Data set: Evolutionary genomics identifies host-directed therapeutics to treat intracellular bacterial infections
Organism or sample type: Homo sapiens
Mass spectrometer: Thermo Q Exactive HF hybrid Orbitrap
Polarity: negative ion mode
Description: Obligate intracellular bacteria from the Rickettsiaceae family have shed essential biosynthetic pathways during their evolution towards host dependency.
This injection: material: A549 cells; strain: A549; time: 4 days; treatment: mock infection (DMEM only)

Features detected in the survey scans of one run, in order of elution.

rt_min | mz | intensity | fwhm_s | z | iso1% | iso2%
1.11 | 493.3535 | 3.2e5 | 2 | - | - | -
1.12 | 552.3312 | 1.4e6 | 3 | 1 | 34 | -
1.12 | 538.3154 | 1.3e6 | 8 | 1 | 29 | -
1.14 | 301.7900 | 1.3e6 | 5 | - | - | -
1.14 | 428.2111 | 4.7e5 | 3 | - | - | -
1.14 | 362.2370 | 4.4e5 | 3 | - | - | -
1.15 | 553.2705 | 1.1e6 | 4 | 1 | 54 | -
1.15 | 650.3373 | 8.3e5 | 4 | - | - | -
1.15 | 757.5189 | 8.0e5 | 3 | - | - | -
1.15 | 269.2122 | 7.6e5 | 4 | - | - | -
1.15 | 566.3151 | 5.2e5 | 5 | - | - | -
1.15 | 543.2415 | 3.8e5 | 3 | - | - | -
1.15 | 295.2278 | 3.2e5 | 23 | - | - | -
1.15 | 301.7943 | 1.8e6 | 3 | - | - | -
1.15 | 971.5739 | 1.5e6 | 3 | 1 | 55 | -
1.15 | 470.2565 | 1.4e6 | 3 | 1 | 46 | -
1.15 | 469.2485 | 1.4e6 | 3 | - | - | -
1.15 | 485.4832 | 9.3e5 | 3 | - | - | -
1.15 | 584.3265 | 8.4e5 | 2 | - | - | -
1.15 | 993.5563 | 7.8e5 | 3 | 1 | 94 | -
1.15 | 817.5591 | 5.4e5 | 4 | - | - | -
1.15 | 1574.9703 | 4.3e5 | 2 | - | - | -
1.16 | 608.3265 | 1.4e6 | 3 | 1 | 48 | -
1.16 | 604.3312 | 1.1e6 | 3 | 1 | 47 | -
1.16 | 634.3414 | 5.8e5 | 3 | - | - | -
1.16 | 670.3345 | 5.4e5 | 4 | - | - | -
1.16 | 555.3001 | 3.5e5 | 3 | - | - | -
1.17 | 233.1544 | 5.9e5 | 4 | - | - | -
1.18 | 597.3051 | 8.5e5 | 5 | 1 | 34 | -
1.18 | 483.3553 | 4.8e5 | 2 | - | - | -
1.19 | 298.2468 | 7.7e5 | 9 | - | - | -
1.19 | 522.2840 | 4.5e5 | 3 | 1 | 20 | -
1.19 | 321.2434 | 2.3e5 | 5 | - | - | -
1.21 | 602.3471 | 2.6e5 | 3 | 1 | 31 | -
1.21 | 588.3313 | 2.3e5 | 2 | - | - | -
1.22 | 553.3344 | 2.4e5 | 4 | - | - | -
1.22 | 539.3194 | 1.8e5 | 3 | - | - | -
1.23 | 332.2808 | 2.3e5 | 3 | - | - | -
1.23 | 623.3208 | 3.3e5 | 4 | 1 | 33 | -
1.24 | 299.2590 | 4.4e5 | 5 | - | - | -
1.24 | 568.2662 | 2.6e5 | 3 | 1 | 25 | -
1.25 | 509.2886 | 9.7e5 | 4 | 1 | 30 | -
1.25 | 582.2821 | 6.0e5 | 3 | 1 | 36 | -
1.25 | 622.3734 | 3.7e5 | 3 | 1 | 30 | -
1.25 | 578.3471 | 3.0e5 | 3 | 1 | 29 | -
1.25 | 564.3317 | 2.2e5 | 3 | 1 | 40 | -
1.25 | 664.2849 | 1.8e5 | 3 | - | - | -
1.26 | 221.1543 | 1.1e6 | 3 | 1 | 17 | -
1.27 | 476.2784 | 8.2e5 | 4 | 1 | 24 | -
1.27 | 388.2529 | 7.5e5 | 4 | - | - | -
1.27 | 337.2055 | 4.8e5 | 4 | 1 | 22 | -
1.27 | 415.2636 | 1.8e5 | 4 | - | - | -
1.28 | 389.2562 | 2.0e5 | 4 | - | - | -
1.29 | 580.3263 | 9.5e5 | 3 | 1 | 31 | 7
1.29 | 566.3105 | 8.3e5 | 3 | 1 | 33 | 7
1.29 | 358.2423 | 2.7e5 | 3 | 1 | 28 | -
1.32 | 488.2786 | 2.2e5 | 3 | 1 | 28 | -
1.32 | 550.3158 | 2.1e5 | 3 | 1 | 33 | -
1.34 | 250.1448 | 6.5e5 | 4 | 1 | 16 | -
1.35 | 526.2942 | 3.1e5 | 3 | 1 | 33 | -
1.35 | 225.1856 | 1.0e6 | 4 | 1 | 18 | -
1.36 | 634.2773 | 3.9e5 | 3 | 1 | 43 | -
1.36 | 299.2591 | 3.7e5 | 5 | - | - | -
1.36 | 564.3312 | 1.8e5 | 4 | 1 | 34 | -
1.37 | 578.3471 | 2.9e5 | 4 | 1 | 28 | -
1.38 | 372.2579 | 4.0e5 | 4 | - | - | -
1.38 | 630.3424 | 7.5e5 | 3 | 1 | 34 | 8
1.39 | 616.3266 | 6.5e5 | 3 | 1 | 34 | -
1.41 | 535.3046 | 1.9e5 | 3 | - | - | -
1.41 | 285.2436 | 3.6e5 | 14 | - | - | -
1.41 | 1057.5548 | 3.3e5 | 2 | 1 | 66 | -
1.41 | 613.2522 | 3.0e5 | 3 | 1 | 36 | -
1.41 | 692.2803 | 2.3e5 | 3 | 1 | 35 | -
1.41 | 385.2533 | 1.8e5 | 3 | - | - | -
1.42 | 610.2771 | 1.5e6 | 3 | 1 | 32 | -
1.42 | 596.2615 | 7.5e5 | 3 | 1 | 30 | -
1.42 | 381.2317 | 4.1e5 | 3 | - | - | -
1.42 | 1079.5360 | 2.8e5 | 2 | 1 | 53 | -
1.42 | 301.7881 | 2.0e5 | 3 | - | - | -
1.42 | 678.2647 | 1.9e5 | 3 | - | - | -
1.43 | 606.3421 | 3.8e5 | 3 | 1 | 34 | -
1.43 | 273.1895 | 2.3e5 | 3 | - | - | -
1.43 | 382.2351 | 1.9e5 | 2 | - | - | -
1.43 | 592.3264 | 2.6e5 | 3 | 1 | 46 | -
1.43 | 586.2327 | 2.5e5 | 3 | 1 | 41 | -
1.47 | 502.2945 | 6.0e5 | 5 | 1 | 31 | 6
1.47 | 504.2738 | 1.6e6 | 3 | 1 | 31 | 6
1.47 | 328.2314 | 2.6e5 | 3 | 1 | 17 | -
1.47 | 622.3349 | 2.0e5 | 3 | 1 | 35 | -
1.48 | 537.3315 | 3.4e5 | 2 | 1 | 24 | -
1.48 | 480.3098 | 3.0e5 | 2 | 1 | 26 | -
1.48 | 636.3501 | 1.9e5 | 2 | 1 | 32 | -
1.50 | 649.3370 | 3.0e5 | 3 | 1 | 42 | -
1.51 | 452.2786 | 1.8e5 | 3 | 1 | 33 | -
1.52 | 516.2736 | 5.4e5 | 3 | 1 | 29 | -
1.53 | 526.2946 | 8.8e5 | 3 | 1 | 35 | -
1.53 | 321.2106 | 4.1e5 | 4 | - | - | -
1.55 | 554.2897 | 6.3e5 | 3 | 1 | 32 | -
1.56 | 376.3071 | 4.3e5 | 5 | 1 | 23 | -
1.56 | 362.2915 | 2.2e5 | 6 | - | - | -
1.61 | 604.3629 | 2.0e5 | 3 | - | - | -
1.61 | 590.3473 | 2.5e5 | 3 | 1 | 37 | -
1.62 | 251.2016 | 6.6e5 | 5 | - | - | -
1.62 | 704.3380 | 1.8e5 | 3 | - | - | -
1.62 | 480.3097 | 1.4e6 | 3 | 1 | 25 | -
1.62 | 636.3501 | 5.4e5 | 3 | 1 | 34 | -
1.62 | 504.2738 | 4.0e5 | 3 | - | - | -
1.62 | 530.3025 | 3.1e5 | 2 | 1 | 24 | -
1.62 | 552.3101 | 2.1e5 | 3 | 1 | 32 | -
1.63 | 537.3315 | 1.4e6 | 3 | 1 | 28 | 7
1.63 | 622.3346 | 6.4e5 | 3 | 1 | 32 | -
1.63 | 557.3213 | 3.7e5 | 3 | 1 | 43 | -
1.63 | 301.7882 | 3.4e5 | 3 | - | - | -
1.63 | 608.3191 | 1.9e5 | 2 | - | - | -
1.64 | 587.4066 | 2.6e5 | 2 | - | - | -
1.64 | 573.3905 | 2.2e5 | 3 | - | - | -
1.65 | 299.2016 | 9.8e5 | 3 | 1 | 34 | -
1.65 | 506.3253 | 5.7e5 | 3 | 1 | 35 | -
1.65 | 662.3666 | 3.4e5 | 3 | 1 | 49 | -
1.65 | 648.3506 | 2.8e5 | 3 | - | - | -
1.65 | 327.2542 | 2.3e5 | 4 | - | - | -
1.65 | 584.2977 | 1.8e5 | 2 | - | - | -
1.65 | 563.3470 | 9.1e5 | 3 | 1 | 32 | -
1.65 | 632.3580 | 1.9e5 | 5 | - | - | -
1.65 | 301.7961 | 1.8e5 | 4 | - | - | -
1.65 | 242.1760 | 1.8e5 | 4 | - | - | -
1.66 | 534.2823 | 3.9e5 | 3 | 1 | 26 | -
1.67 | 382.1818 | 4.1e5 | 11 | 1 | 34 | -
1.67 | 681.3240 | 3.3e5 | 3 | - | - | -
1.67 | 478.3294 | 2.0e5 | 5 | - | - | -
1.67 | 426.1719 | 3.0e5 | 10 | - | - | -
1.68 | 664.4198 | 3.8e5 | 3 | 1 | 40 | -
1.68 | 485.3381 | 3.1e5 | 4 | - | - | -
1.69 | 546.2820 | 4.9e5 | 4 | 1 | 29 | -
1.69 | 530.2893 | 1.5e6 | 5 | 1 | 35 | 7
1.69 | 560.2979 | 3.5e5 | 3 | 1 | 41 | -
1.70 | 301.2173 | 9.1e5 | 3 | 1 | 22 | -
1.72 | 568.3263 | 9.2e5 | 3 | 1 | 29 | -
1.72 | 239.2015 | 4.6e5 | 4 | 1 | 15 | -
1.72 | 582.3421 | 1.1e6 | 3 | 1 | 30 | 6
1.74 | 489.2779 | 1.2e6 | 5 | 1 | 33 | 7
1.74 | 528.3101 | 4.8e5 | 3 | 1 | 34 | -
1.77 | 480.2733 | 3.3e5 | 3 | 1 | 25 | -
1.77 | 340.2850 | 1.8e5 | 3 | - | - | -
1.78 | 329.2698 | 4.7e5 | 14 | - | - | -
1.78 | 586.4005 | 4.0e5 | 3 | - | - | -
1.78 | 335.2263 | 1.8e5 | 3 | - | - | -
1.78 | 395.2470 | 1.8e5 | 4 | - | - | -
1.78 | 301.7949 | 1.8e5 | 3 | - | - | -
1.79 | 570.3914 | 7.3e5 | 2 | 1 | 31 | 50
1.79 | 513.3693 | 7.3e5 | 3 | 1 | 20 | -
1.79 | 655.3945 | 4.2e5 | 3 | 1 | 33 | -
1.79 | 669.4103 | 3.5e5 | 3 | 1 | 33 | -
1.79 | 506.3253 | 2.2e5 | 5 | - | - | -
1.79 | 590.3813 | 2.0e5 | 3 | - | - | -
1.79 | 648.3504 | 1.8e5 | 5 | - | - | -
1.80 | 339.2904 | 4.3e5 | 4 | - | - | -
1.81 | 623.4172 | 2.2e5 | 3 | - | - | -
1.82 | 563.3461 | 2.2e5 | 6 | - | - | -
1.83 | 567.3501 | 5.5e5 | 6 | 1 | 22 | -
1.83 | 580.3058 | 4.0e5 | 3 | 1 | 28 | -
1.83 | 484.3316 | 2.9e5 | 3 | - | - | -
1.83 | 301.7911 | 2.7e5 | 3 | - | - | -
1.83 | 632.3578 | 4.4e5 | 3 | 1 | 34 | -
1.83 | 618.3420 | 3.7e5 | 3 | 1 | 32 | -
1.84 | 560.2978 | 3.8e5 | 4 | 1 | 56 | -
1.84 | 505.3752 | 1.9e5 | 4 | - | - | -
1.85 | 463.3283 | 2.1e5 | 6 | - | - | -
1.85 | 236.1051 | 2.1e5 | 9 | - | - | -
1.85 | 309.2048 | 3.2e5 | 4 | - | - | -
1.85 | 221.1542 | 2.5e5 | 6 | - | - | -
1.85 | 358.1514 | 2.5e5 | 4 | - | - | -
1.85 | 559.4766 | 2.0e5 | 3 | - | - | -
1.85 | 292.1920 | 1.8e5 | 4 | - | - | -
1.86 | 620.3554 | 2.1e5 | 3 | - | - | -
1.87 | 464.3145 | 4.3e5 | 3 | - | - | -
1.87 | 521.3363 | 2.9e5 | 3 | - | - | -
1.87 | 480.2998 | 2.7e5 | 4 | - | - | -
1.87 | 606.3398 | 2.0e5 | 3 | - | - | -
1.87 | 391.2082 | 1.9e5 | 3 | - | - | -
1.87 | 309.1733 | 2.1e5 | 8 | - | - | -
1.88 | 612.2924 | 6.1e5 | 3 | 1 | 24 | -
1.88 | 578.3468 | 2.8e5 | 3 | - | - | -
1.88 | 598.2769 | 2.6e5 | 3 | - | - | -
1.89 | 355.2854 | 4.4e5 | 9 | - | - | -
1.89 | 697.3577 | 3.0e5 | 7 | - | - | -
1.89 | 591.3420 | 5.2e5 | 2 | - | - | -
1.89 | 534.3203 | 2.1e5 | 3 | - | - | -
1.89 | 676.3448 | 1.8e5 | 4 | - | - | -
1.91 | 600.2906 | 3.9e5 | 4 | 1 | 32 | -
1.92 | 518.2867 | 1.6e6 | 3 | 1 | 22 | -
1.92 | 521.2613 | 4.1e5 | 3 | - | - | -
1.92 | 586.2744 | 3.0e5 | 4 | - | - | -
1.92 | 895.5579 | 2.8e5 | 2 | 1 | 52 | -
1.92 | 466.3300 | 9.5e5 | 3 | 1 | 26 | -
1.92 | 784.9949 | 7.8e5 | 3 | 1 | 24 | -
1.92 | 523.3519 | 7.4e5 | 3 | - | - | -
1.92 | 504.2714 | 7.3e5 | 3 | 1 | 25 | -
1.92 | 325.2748 | 7.2e5 | 6 | 1 | 26 | -
1.92 | 301.7941 | 4.4e5 | 2 | - | - | -
